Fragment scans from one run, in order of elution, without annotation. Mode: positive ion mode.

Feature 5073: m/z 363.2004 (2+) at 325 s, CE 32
Peak;mz;rel_int
1;60.0445;449
2;84.0441;156
3;86.0961;207
4;99.2720;58
5;101.0716;64
6;105.0659;510
7;110.0712;524
8;110.8113;56
9;156.0772;1000
10;181.0620;124
11;188.2556;54
12;198.0397;56
13;199.0721;74
14;216.0977;254
15;216.8740;55
16;221.4389;57
17;239.1082;53
18;269.1594;193
19;315.0484;61
20;354.6881;85
21;359.6622;65
22;377.8660;73
23;492.2898;80
24;493.2809;151
25;510.2860;82

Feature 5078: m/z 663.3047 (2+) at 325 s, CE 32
Peak;mz;rel_int
1;101.0715;45
2;110.0715;506
3;120.0804;38
4;129.1022;76
5;156.0773;37
6;166.0616;32
7;176.1187;27
8;184.1081;25
9;185.1652;78
10;195.0854;24
11;207.1242;85
12;213.1589;28
13;221.1028;25
14;231.1100;31
15;235.1179;79
16;273.1291;26
17;319.1394;116
18;465.2264;62
19;493.2193;60
20;504.2224;42
21;534.2542;65
22;534.7552;33
23;550.2584;44
24;558.7764;45
25;572.7702;86
26;573.2650;57
27;581.7729;41
28;648.3052;25
29;652.3126;27
30;654.3130;78
31;654.8089;58
32;657.6547;34
33;663.3084;1000
34;678.2952;35
35;794.0649;23
36;833.3863;45

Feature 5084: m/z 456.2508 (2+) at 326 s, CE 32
Peak;mz;rel_int
1;70.0652;74
2;72.0807;239
3;84.0442;93
4;84.0807;235
5;85.2104;50
6;86.0961;473
7;88.0389;106
8;110.0715;735
9;120.0815;131
10;129.1028;224
11;136.0759;114
12;141.1020;69
13;168.7774;55
14;170.9491;57
15;183.1131;71
16;191.4189;57
17;201.1231;1000
18;229.1185;171
19;248.1587;90
20;266.1615;132
21;302.8230;55
22;385.2207;118
23;456.2494;638
24;496.5161;55
25;683.3867;103
26;684.3693;96
27;786.6219;62

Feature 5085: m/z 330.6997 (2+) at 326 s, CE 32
Peak;mz;rel_int
1;72.0810;705
2;74.0603;550
3;84.0447;477
4;84.0810;622
5;86.0964;575
6;90.0549;415
7;94.5848;433
8;106.0502;1000
9;110.0711;436
10;116.0706;676
11;129.1019;734
12;133.4384;354
13;187.1438;611
14;197.1291;547
15;214.1981;350
16;266.7643;390
17;272.1794;706
18;330.6985;376

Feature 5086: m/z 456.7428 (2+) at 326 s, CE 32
Peak;mz;rel_int
1;70.0656;69
2;72.0808;303
3;84.0444;106
4;84.0811;186
5;86.0963;516
6;87.0552;58
7;88.0395;109
8;101.0707;43
9;110.0714;709
10;120.0652;44
11;120.0821;54
12;129.1027;195
13;141.1029;93
14;156.1026;101
15;183.1121;45
16;184.0952;49
17;186.0858;58
18;195.0853;92
19;201.1233;1000
20;201.1637;74
21;202.1252;80
22;229.1185;176
23;248.1587;112
24;251.1497;80
25;266.1608;110
26;342.6898;64
27;385.2179;100
28;436.2237;44
29;447.7425;81
30;448.2453;55
31;450.8676;46
32;456.7477;309
33;596.3217;48
34;666.3651;55
35;683.3721;90
36;684.3684;90

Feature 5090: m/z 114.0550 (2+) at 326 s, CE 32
Peak;mz;rel_int
1;55.0181;140
2;68.0498;640
3;69.0703;545
4;70.0646;96
5;72.0449;135
6;79.0541;467
7;82.0290;1000
8;86.0601;372
9;86.0713;665
10;86.0968;117
11;96.0443;229
12;96.0810;489
13;97.0652;222

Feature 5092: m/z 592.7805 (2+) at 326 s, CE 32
Peak;mz;rel_int
1;84.0445;121
2;84.0808;78
3;86.0965;292
4;102.0549;77
5;110.0715;610
6;127.0864;71
7;129.1021;107
8;130.0503;61
9;142.0864;63
10;147.0762;61
11;156.0766;42
12;187.1080;593
13;215.1025;206
14;225.0943;59
15;226.1200;46
16;239.1533;46
17;243.1057;80
18;378.6839;54
19;485.7328;70
20;486.2634;61
21;526.2657;48
22;540.2588;91
23;583.7712;114
24;584.2765;75
25;587.5554;50
26;587.8022;85
27;592.7831;1000
28;708.6859;54
29;745.7004;51
30;751.3741;152
31;751.7087;124
32;752.0411;53
33;756.3643;91
34;871.3931;78
35;942.4565;77
36;970.4628;66

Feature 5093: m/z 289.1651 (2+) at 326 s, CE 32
Peak;mz;rel_int
1;74.7975;57
2;78.7105;58
3;105.0331;398
4;110.0717;221
5;112.0754;67
6;118.0654;189
7;119.0687;106
8;192.0336;118
9;231.0897;69
10;234.0323;97
11;234.1548;120
12;243.1608;82
13;244.0480;85
14;245.0472;1000
15;246.0445;157
16;257.1572;345
17;257.6543;112
18;263.0590;180
19;266.0932;350
20;266.1643;504
21;266.5952;70
22;266.6653;140
23;280.1612;135
24;462.4068;70

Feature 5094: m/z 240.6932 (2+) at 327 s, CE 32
Peak;mz;rel_int
1;58.0651;122
2;72.0805;237
3;81.0700;480
4;84.0809;97
5;98.0971;77
6;99.0803;213
7;100.0747;152
8;105.0332;331
9;112.1121;227
10;129.1396;117
11;137.1214;101
12;165.1335;162
13;167.1318;185
14;174.1382;163
15;181.9164;87
16;196.0569;87
17;209.0110;104
18;211.0291;108
19;214.1704;429
20;214.6754;102
21;216.4868;95
22;222.6840;153
23;223.1750;1000
24;223.6769;223
25;226.0460;224
26;227.0208;575
27;228.0219;122
28;229.0013;539
29;231.6877;461
30;231.7844;80
31;232.1881;154
32;243.0191;332
33;247.0100;95
34;302.7587;87
35;324.1435;79
36;352.2370;90

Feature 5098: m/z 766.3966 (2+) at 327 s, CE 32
Peak;mz;rel_int
1;110.0716;78
2;114.3796;11
3;115.0504;16
4;126.0553;21
5;129.0703;13
6;129.1023;43
7;132.0775;60
8;132.0973;12
9;138.0542;59
10;144.0653;17
11;168.0662;20
12;171.1189;10
13;181.0642;16
14;186.0798;17
15;201.1245;18
16;205.0988;11
17;226.0844;31
18;243.1107;22
19;302.8238;12
20;342.2282;18
21;431.2752;65
22;442.2710;65
23;460.2835;47
24;568.3427;16
25;570.3130;19
26;570.8093;13
27;582.7837;15
28;591.2944;129
29;591.7930;37
30;721.8768;15
31;748.3871;20
32;748.8885;34
33;757.3994;180
34;757.8867;122
35;758.3746;18
36;766.3974;1000

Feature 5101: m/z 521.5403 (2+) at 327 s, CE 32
Peak;mz;rel_int
1;84.0446;504
2;84.0806;252
3;84.3856;105
4;86.0968;838
5;99.0704;111
6;101.0711;163
7;102.0555;212
8;110.0715;1000
9;112.0891;123
10;124.7377;105
11;129.1027;390
12;130.0502;174
13;130.7904;105
14;136.0762;266
15;156.0780;297
16;185.1661;162
17;302.8085;146
18;515.9139;195
19;585.2505;147
20;936.8718;122

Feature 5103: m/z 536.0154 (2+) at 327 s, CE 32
Peak;mz;rel_int
1;84.0444;902
2;84.0806;502
3;86.0964;904
4;101.0709;350
5;102.0553;484
6;110.0714;1000
7;129.1023;610
8;130.0504;373
9;136.0767;149
10;140.0695;359
11;147.0770;432
12;156.0769;153
13;168.0663;169
14;185.0934;222
15;185.1645;411
16;203.1026;875
17;213.0890;142
18;213.1613;156
19;215.1390;354
20;226.1185;163
21;231.0977;598
22;243.1371;154
23;259.0933;148
24;556.6207;181
25;594.3118;185
26;594.6533;152
27;631.3304;251
28;631.6584;212
29;631.9939;249
30;637.3326;612
31;637.6700;439
32;637.9957;265
33;675.0096;165
34;680.3460;146
35;680.6741;143
36;784.9155;187

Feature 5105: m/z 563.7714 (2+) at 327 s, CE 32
Peak;mz;rel_int
1;83.0605;215
2;84.0445;813
3;84.0809;460
4;86.0965;773
5;101.0711;231
6;102.0551;547
7;110.0714;1000
8;129.1024;549
9;130.0501;597
10;140.0707;359
11;147.0766;571
12;184.1082;408
13;185.0913;231
14;194.0923;175
15;212.1030;341
16;213.0851;203
17;226.1211;212
18;241.0821;212
19;259.0935;156
20;470.1882;373
21;471.1772;163
22;523.6059;236
23;523.9368;171
24;555.2755;160
25;556.6253;334
26;556.9490;217
27;558.7839;191
28;559.0294;408
29;559.2797;444
30;559.5266;198
31;583.2749;267
32;594.6565;213
33;637.3314;229
34;681.6360;161
35;682.3162;167
36;784.8956;162

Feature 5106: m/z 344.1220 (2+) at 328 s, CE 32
Peak;mz;rel_int
1;69.6767;553
2;102.5984;513
3;110.0718;670
4;129.1036;593
5;201.1243;746
6;222.2091;821
7;266.1766;1000

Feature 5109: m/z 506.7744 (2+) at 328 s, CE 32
Peak;mz;rel_int
1;74.0601;61
2;84.0808;94
3;86.0965;350
4;87.0555;108
5;88.0395;108
6;110.0714;589
7;120.0657;73
8;129.1023;215
9;141.1022;91
10;156.1017;75
11;158.0928;73
12;183.1131;78
13;186.0882;64
14;201.1235;1000
15;202.1263;74
16;203.1022;59
17;221.1110;56
18;229.1181;176
19;248.1516;58
20;251.1504;74
21;266.1611;196
22;343.1614;90
23;349.2081;90
24;392.7187;94
25;414.1972;70
26;436.2264;39
27;447.2460;92
28;449.2646;50
29;486.2676;95
30;497.7698;92
31;498.2654;82
32;506.7753;743
33;564.3235;44
34;599.3549;43
35;670.3940;40
36;784.4334;57

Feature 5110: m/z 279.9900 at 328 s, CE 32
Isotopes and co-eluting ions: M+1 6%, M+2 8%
Peak;mz;rel_int
1;85.0285;56
2;105.0336;1000
3;149.0238;21
4;162.0549;34
5;224.0022;25
6;235.9996;20
7;279.9910;49

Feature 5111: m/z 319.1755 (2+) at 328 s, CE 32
Peak;mz;rel_int
1;84.0445;135
2;85.0284;113
3;110.0716;188
4;130.0498;141
5;156.0769;57
6;188.0704;25
7;190.6371;30
8;203.6278;24
9;204.6365;69
10;218.1603;77
11;232.1566;101
12;232.6571;32
13;241.1616;37
14;246.1545;254
15;246.6552;81
16;255.1587;100
17;255.6621;30
18;264.1661;24
19;269.1570;110
20;269.6578;32
21;287.1674;136
22;287.6652;80
23;292.1608;52
24;295.6795;33
25;296.1732;531
26;296.6757;154
27;304.1508;32
28;310.1703;131
29;310.6740;53
30;319.1758;1000
31;334.2374;30
32;352.2503;39
33;380.2669;31
34;408.2619;25
35;454.2721;44
36;482.2741;25

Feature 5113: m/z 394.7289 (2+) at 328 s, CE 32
Peak;mz;rel_int
1;55.0546;55
2;72.0808;1000
3;74.0604;75
4;83.0599;61
5;84.0445;242
6;84.0809;213
7;86.0964;346
8;90.0551;340
9;101.0712;104
10;102.0552;96
11;110.0717;121
12;129.1024;709
13;130.1064;51
14;140.0707;136
15;184.1083;126
16;185.0911;64
17;187.1082;100
18;189.1231;167
19;212.1033;111
20;240.1323;185
21;277.6694;68
22;282.6634;144
23;291.6678;71
24;327.2018;452
25;327.7004;163
26;336.2041;60
27;341.2011;99
28;385.7236;573
29;386.2281;214
30;469.2377;75
31;470.2330;76
32;564.3094;55
33;565.2996;94
34;583.3065;229
35;584.3172;55
36;682.3716;69

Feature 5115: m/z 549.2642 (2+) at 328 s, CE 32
Peak;mz;rel_int
1;84.0444;28
2;86.0965;31
3;110.0714;308
4;112.0871;30
5;127.0869;90
6;142.0863;119
7;156.0770;364
8;169.0976;62
9;170.0794;27
10;187.1079;906
11;188.1104;51
12;215.1028;329
13;239.1510;69
14;241.1280;42
15;249.0965;34
16;267.1075;49
17;285.1192;33
18;335.1695;107
19;335.6730;28
20;442.2173;176
21;442.7182;55
22;486.2648;42
23;491.7481;36
24;514.2673;33
25;532.2737;99
26;540.2587;37
27;549.2650;1000
28;570.2629;35
29;647.3009;43
30;669.3304;151
31;670.3367;41
32;784.3592;157
33;785.3677;49
34;883.4297;126
35;884.4401;41
36;942.4611;55

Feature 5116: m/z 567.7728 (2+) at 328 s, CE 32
Peak;mz;rel_int
1;84.0444;249
2;84.0809;86
3;86.0964;134
4;101.0709;82
5;102.0550;162
6;110.0714;291
7;129.1019;107
8;130.0496;102
9;140.0702;148
10;147.0766;128
11;173.0923;78
12;184.1080;60
13;185.0915;75
14;195.0771;54
15;213.0855;58
16;241.0808;58
17;259.0916;56
18;474.2327;109
19;489.2397;155
20;530.7731;234
21;531.2725;143
22;545.7781;1000
23;546.2798;502
24;556.6279;71
25;556.9590;60
26;559.0322;80
27;559.2795;90
28;563.2876;308
29;563.5364;425
30;563.7853;264
31;564.0359;76
32;567.7752;60
33;594.3217;63
34;594.6507;56
35;680.3610;54
36;680.6660;57

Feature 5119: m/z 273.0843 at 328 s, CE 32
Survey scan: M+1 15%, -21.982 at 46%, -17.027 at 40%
Peak;mz;rel_int
1;118.0633;25
2;202.9111;172
3;216.8857;25
4;218.8671;39
5;220.8810;40
6;230.9054;78
7;240.8900;45
8;258.9011;273
9;273.0832;1000

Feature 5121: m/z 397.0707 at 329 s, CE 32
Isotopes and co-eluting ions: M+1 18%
Peak;mz;rel_int
1;68.9663;262
2;70.0654;337
3;72.0804;586
4;84.0453;392
5;84.0806;439
6;86.0964;444
7;91.0557;265
8;91.1287;282
9;110.0710;1000
10;129.1029;385
11;192.0322;642
12;196.0755;325
13;210.0447;254
14;236.0227;544
15;254.0361;481
16;287.1734;336
17;302.8196;271
18;327.1042;274

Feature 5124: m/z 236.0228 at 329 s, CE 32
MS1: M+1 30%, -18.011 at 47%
Peak;mz;rel_int
1;56.9650;93
2;72.9589;81
3;174.0235;237
4;187.0734;114
5;190.0856;128
6;192.0336;1000
7;210.0430;583
8;218.0153;121
9;218.0791;119
10;221.9802;138
11;236.0235;827

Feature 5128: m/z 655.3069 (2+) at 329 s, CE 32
Peak;mz;rel_int
1;101.0708;120
2;102.0553;84
3;110.0716;1000
4;129.1025;315
5;141.1030;91
6;147.0765;54
7;156.1030;56
8;158.0921;72
9;183.1126;55
10;185.1643;242
11;186.0878;64
12;201.0860;51
13;201.1242;650
14;202.1263;66
15;213.1595;84
16;223.1552;54
17;229.1180;121
18;251.1506;64
19;266.1612;126
20;343.1597;67
21;414.1971;78
22;649.0192;126
23;649.3474;146
24;718.3901;117
25;718.8829;62
26;757.6006;56
27;761.8631;62
28;762.1058;105
29;762.3621;78
30;774.9399;91
31;775.4316;68
32;810.4411;51
33;840.4363;66
34;841.4286;55
35;867.4789;103
36;867.9767;64

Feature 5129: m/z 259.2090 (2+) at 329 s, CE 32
Peak;mz;rel_int
1;56.0497;290
2;58.0654;283
3;81.0700;54
4;82.0656;67
5;84.0444;1000
6;84.0810;514
7;86.0964;562
8;98.0960;59
9;100.0755;77
10;102.0554;66
11;112.1126;303
12;127.0506;53
13;129.1022;896
14;132.1035;72
15;144.6263;67
16;155.0839;98
17;164.8991;73
18;183.9144;56
19;185.0928;93
20;202.9126;76
21;213.1626;111
22;218.8698;108
23;222.1244;96
24;227.9384;96
25;228.1281;52
26;229.1192;85
27;236.6436;116
28;240.1347;391
29;250.6960;850
30;251.1967;205
31;259.2092;638
32;359.1914;109
33;371.2295;187
34;372.2340;53
35;389.2603;216
36;390.2544;53

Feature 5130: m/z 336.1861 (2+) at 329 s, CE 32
Peak;mz;rel_int
1;95.0481;19
2;107.0491;81
3;110.0716;128
4;119.0495;121
5;121.0649;22
6;123.0441;233
7;147.0440;154
8;156.0756;25
9;165.0546;173
10;166.0578;24
11;222.1501;28
12;238.1547;22
13;272.1703;32
14;272.6629;23
15;280.6682;29
16;281.1746;132
17;281.6757;50
18;289.6735;30
19;290.1805;222
20;290.6812;73
21;303.6712;30
22;304.1783;138
23;304.6773;65
24;312.6762;148
25;313.1834;620
26;313.6852;212
27;326.6734;22
28;327.1801;99
29;327.6814;28
30;334.2375;47
31;336.1858;1000
32;350.2362;20
33;351.2365;21
34;352.2478;112
35;461.3141;34
36;507.3142;36

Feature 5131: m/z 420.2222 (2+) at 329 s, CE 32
Peak;mz;rel_int
1;60.0446;202
2;84.0445;589
3;86.0965;500
4;87.0554;144
5;101.0711;362
6;105.0662;105
7;110.0715;842
8;115.0504;159
9;129.0662;182
10;132.1022;217
11;156.0771;1000
12;197.1280;157
13;198.0864;113
14;201.0964;78
15;216.0984;123
16;223.1554;247
17;240.0975;108
18;242.1500;125
19;243.1343;176
20;251.1497;331
21;269.1613;188
22;281.6392;162
23;331.1689;105
24;354.1916;79
25;354.6885;106
26;365.1924;90
27;382.2436;93
28;394.1892;100
29;402.7060;105
30;411.2185;131
31;434.2183;86
32;452.2257;155
33;469.2503;88
34;493.2780;101
35;510.2968;99
36;580.2899;117

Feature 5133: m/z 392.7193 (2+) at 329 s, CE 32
Peak;mz;rel_int
1;70.0290;109
2;74.0600;268
3;84.0810;184
4;86.0964;388
5;87.0551;232
6;88.0395;364
7;110.0715;1000
8;113.0711;82
9;120.0654;286
10;129.1022;392
11;141.0659;220
12;156.0774;85
13;157.1332;86
14;158.0926;549
15;159.0768;73
16;166.0621;75
17;186.0874;333
18;203.1032;76
19;221.1152;66
20;243.6392;73
21;248.1515;74
22;251.1508;189
23;266.1615;271
24;299.1694;62
25;300.1793;145
26;305.1713;78
27;335.6985;145
28;340.6877;172
29;349.2064;141
30;375.6936;70
31;379.2437;63
32;383.7098;78
33;384.2068;189
34;392.7192;701
35;486.2669;175
36;599.3441;78

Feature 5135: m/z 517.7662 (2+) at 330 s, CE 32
Peak;mz;rel_int
1;72.0809;603
2;74.0601;166
3;84.0446;323
4;84.0809;703
5;86.0966;1000
6;98.0967;137
7;101.0713;166
8;102.0555;179
9;110.0714;780
10;112.1121;443
11;129.1024;869
12;129.1380;306
13;173.1296;188
14;183.1141;174
15;185.0931;157
16;185.1652;144
17;187.1452;122
18;201.1236;823
19;203.1032;141
20;229.1206;158
21;266.1627;130
22;343.1580;126
23;389.2831;265
24;407.7132;311
25;408.2030;122
26;458.2429;318
27;473.2806;268
28;508.7599;191
29;509.2544;203
30;549.9163;124
31;584.5930;234
32;584.9316;249
33;585.2618;126
34;686.3362;134
35;806.3913;134
36;1011.2985;132

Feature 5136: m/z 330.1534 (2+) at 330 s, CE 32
Peak;mz;rel_int
1;84.0445;1000
2;86.0966;643
3;98.9840;61
4;101.0709;190
5;113.0713;101
6;116.0714;111
7;129.0655;62
8;132.1021;305
9;136.0754;312
10;138.0524;61
11;141.0656;163
12;153.0663;77
13;157.0612;169
14;172.6125;48
15;185.0552;105
16;186.5796;53
17;187.1445;118
18;191.5721;86
19;197.1290;171
20;198.0858;65
21;215.1356;51
22;216.0967;66
23;227.1155;73
24;244.0939;85
25;254.0811;81
26;272.0832;68
27;289.1109;76
28;290.1259;267
29;290.6220;53
30;297.8784;60
31;302.7781;52
32;338.1442;89
33;339.1335;62
34;556.1982;54
35;608.6514;49
36;620.9884;51

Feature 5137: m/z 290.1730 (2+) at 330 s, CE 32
Peak;mz;rel_int
1;53.8038;26
2;56.2667;26
3;57.0334;28
4;57.8698;24
5;60.0812;105
6;83.0860;84
7;84.0446;102
8;85.0286;1000
9;99.0446;30
10;103.0390;31
11;110.0716;199
12;111.0809;94
13;129.0683;55
14;129.0908;65
15;131.0495;31
16;144.1023;62
17;145.0499;250
18;156.0757;27
19;169.3999;27
20;198.0871;27
21;213.1142;80
22;218.8700;49
23;223.1578;61
24;226.1585;68
25;231.1244;109
26;235.1605;145
27;235.6609;55
28;244.1705;71
29;251.1505;44
30;258.1668;168
31;258.6651;82
32;267.1698;297
33;267.6746;101
34;281.1707;77

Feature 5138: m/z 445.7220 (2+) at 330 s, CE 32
Peak;mz;rel_int
1;72.0807;65
2;84.0443;52
3;84.0809;134
4;86.0966;344
5;106.0503;67
6;110.0714;1000
7;111.0757;31
8;120.0812;703
9;129.1024;185
10;167.0924;73
11;188.1442;44
12;195.0882;242
13;201.1259;56
14;233.1650;34
15;253.1173;165
16;254.1184;59
17;263.1244;59
18;299.1472;35
19;305.6698;193
20;314.1493;42
21;319.6642;77
22;336.6608;139
23;379.2039;650
24;379.7084;145
25;393.2037;182
26;393.7030;64
27;410.2169;34
28;431.2040;42
29;436.7198;66
30;445.7219;960
31;507.2299;73
32;525.2480;80
33;526.2502;42
34;610.3358;35
35;620.3304;50
36;638.3260;99

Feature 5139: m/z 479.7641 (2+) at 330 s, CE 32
Peak;mz;rel_int
1;70.0652;105
2;72.0809;382
3;84.0445;466
4;84.0807;216
5;86.0964;686
6;88.0393;96
7;101.0709;80
8;102.0550;193
9;110.0715;1000
10;112.1120;109
11;129.1023;380
12;129.1386;116
13;130.0505;98
14;147.0768;106
15;185.1665;82
16;195.0793;89
17;201.1224;164
18;209.0941;72
19;226.1182;141
20;231.0976;162
21;241.0828;107
22;243.1418;142
23;259.0919;157
24;275.1733;115
25;352.2530;66
26;354.1665;159
27;372.1808;97
28;389.2132;136
29;405.1645;66
30;406.2972;103
31;453.2350;78
32;473.2195;271
33;473.5579;177
34;473.8851;68
35;488.2808;214
36;587.3520;114

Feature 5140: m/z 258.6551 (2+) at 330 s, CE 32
Peak;mz;rel_int
1;56.0499;270
2;58.0656;227
3;74.0602;65
4;82.0659;59
5;84.0445;1000
6;84.0808;456
7;85.0287;116
8;86.0965;450
9;100.0755;60
10;104.1072;154
11;112.1116;195
12;129.1022;764
13;129.1377;55
14;155.0830;91
15;164.8983;87
16;173.1305;55
17;185.0920;59
18;202.9125;59
19;213.0885;66
20;213.1625;106
21;216.5686;60
22;218.8692;108
23;229.1200;65
24;229.9257;71
25;235.6537;54
26;236.6428;84
27;240.1339;396
28;250.6963;729
29;250.7518;79
30;258.6559;329
31;260.1958;58
32;266.1120;67
33;359.1860;87
34;371.2307;181
35;389.2555;182
36;403.2184;64

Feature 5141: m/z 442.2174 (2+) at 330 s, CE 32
Peak;mz;rel_int
1;72.0809;263
2;84.0442;85
3;84.0810;106
4;86.0964;386
5;87.0554;74
6;87.0996;64
7;88.0395;129
8;110.0714;838
9;111.0752;93
10;129.1025;144
11;141.1024;90
12;156.0759;197
13;156.1019;61
14;158.0917;58
15;183.1138;87
16;186.0863;58
17;201.1235;1000
18;202.1268;336
19;218.1501;114
20;229.1180;129
21;230.1186;55
22;251.1490;58
23;266.1617;101
24;267.1649;61
25;327.6912;47
26;335.1701;257
27;335.6703;75
28;355.2098;81
29;356.2091;58
30;385.6610;232
31;386.1636;69
32;433.2257;58
33;540.3306;59
34;654.3720;121
35;748.3184;77
36;861.4078;78

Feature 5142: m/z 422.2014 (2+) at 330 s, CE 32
Peak;mz;rel_int
1;70.0289;143
2;70.0653;1000
3;84.0444;101
4;86.0964;106
5;87.0554;367
6;88.0395;162
7;101.0712;43
8;110.0718;84
9;112.0879;57
10;115.0864;42
11;167.0455;76
12;168.0301;32
13;185.0561;269
14;229.1550;365
15;255.1099;65
16;272.1349;57
17;339.6260;42
18;341.1570;34
19;348.1414;46
20;358.1860;39
21;365.1843;40
22;386.1761;52
23;399.2005;63
24;399.6922;33
25;413.6939;46
26;422.2020;125
27;484.1872;35
28;499.3021;46
29;501.2021;60
30;556.2091;61
31;581.1924;96
32;597.2543;40
33;598.2251;119
34;614.3257;189
35;615.2508;132
36;729.3599;73

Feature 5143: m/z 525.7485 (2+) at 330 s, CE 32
Peak;mz;rel_int
1;84.0445;437
2;84.0814;573
3;86.0964;633
4;101.0712;182
5;102.0548;121
6;105.0655;163
7;110.0716;827
8;129.1022;612
9;130.0496;341
10;147.0764;356
11;201.1243;146
12;216.0966;96
13;229.6870;94
14;261.0608;109
15;435.7048;143
16;475.2215;104
17;503.2503;148
18;507.2421;121
19;513.5787;174
20;516.7252;107
21;518.9092;102
22;519.2612;176
23;519.5991;213
24;525.7549;1000

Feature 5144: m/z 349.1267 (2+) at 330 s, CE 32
Peak;mz;rel_int
1;84.0811;324
2;86.0966;797
3;110.0720;131
4;129.1035;438
5;174.9736;192
6;182.0832;256
7;183.5608;166
8;244.1295;244
9;248.0813;366
10;261.0617;818
11;262.0788;211
12;270.5886;835
13;302.7869;182
14;327.1305;1000
15;327.6352;256
16;357.2179;129
17;364.0992;129
18;625.3203;221
19;685.8323;159

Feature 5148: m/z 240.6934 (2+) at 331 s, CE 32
Peak;mz;rel_int
1;51.3098;109
2;58.0654;143
3;67.9115;111
4;72.0808;272
5;78.3073;119
6;81.0700;800
7;84.0443;1000
8;84.0814;119
9;84.9595;116
10;88.7479;131
11;99.0799;499
12;112.1116;302
13;129.0654;778
14;129.1025;156
15;129.1380;285
16;160.8989;169
17;174.1378;184
18;181.9177;186
19;210.9905;259
20;214.1690;310
21;221.1556;155
22;222.6821;189
23;223.1750;835
24;223.6750;207
25;226.0470;464
26;227.0213;847
27;228.9998;856
28;231.6868;231
29;232.1875;131
30;243.0178;597
31;259.0513;185
32;290.2080;282
33;364.2953;213
34;373.2796;158

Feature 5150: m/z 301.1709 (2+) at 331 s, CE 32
Peak;mz;rel_int
1;60.0807;162
2;62.2047;106
3;69.0704;119
4;70.0287;113
5;70.0653;1000
6;79.0542;529
7;80.0581;299
8;84.0443;135
9;85.0285;519
10;86.0322;160
11;86.0965;142
12;90.3820;101
13;93.0706;126
14;97.0648;641
15;98.0683;398
16;110.0722;314
17;156.0752;130
18;195.1144;193
19;215.7068;140
20;224.1026;153
21;241.1075;121
22;242.1114;268
23;283.0497;488
24;292.1656;142
25;302.7930;218
26;303.0565;253
27;389.2216;266

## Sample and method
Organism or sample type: Homo sapiens
MS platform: Thermo Q Exactive HF-X Orbitrap
Material: seminal plasma
Birth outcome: Not-live birth
Clinical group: normal semen quality
Run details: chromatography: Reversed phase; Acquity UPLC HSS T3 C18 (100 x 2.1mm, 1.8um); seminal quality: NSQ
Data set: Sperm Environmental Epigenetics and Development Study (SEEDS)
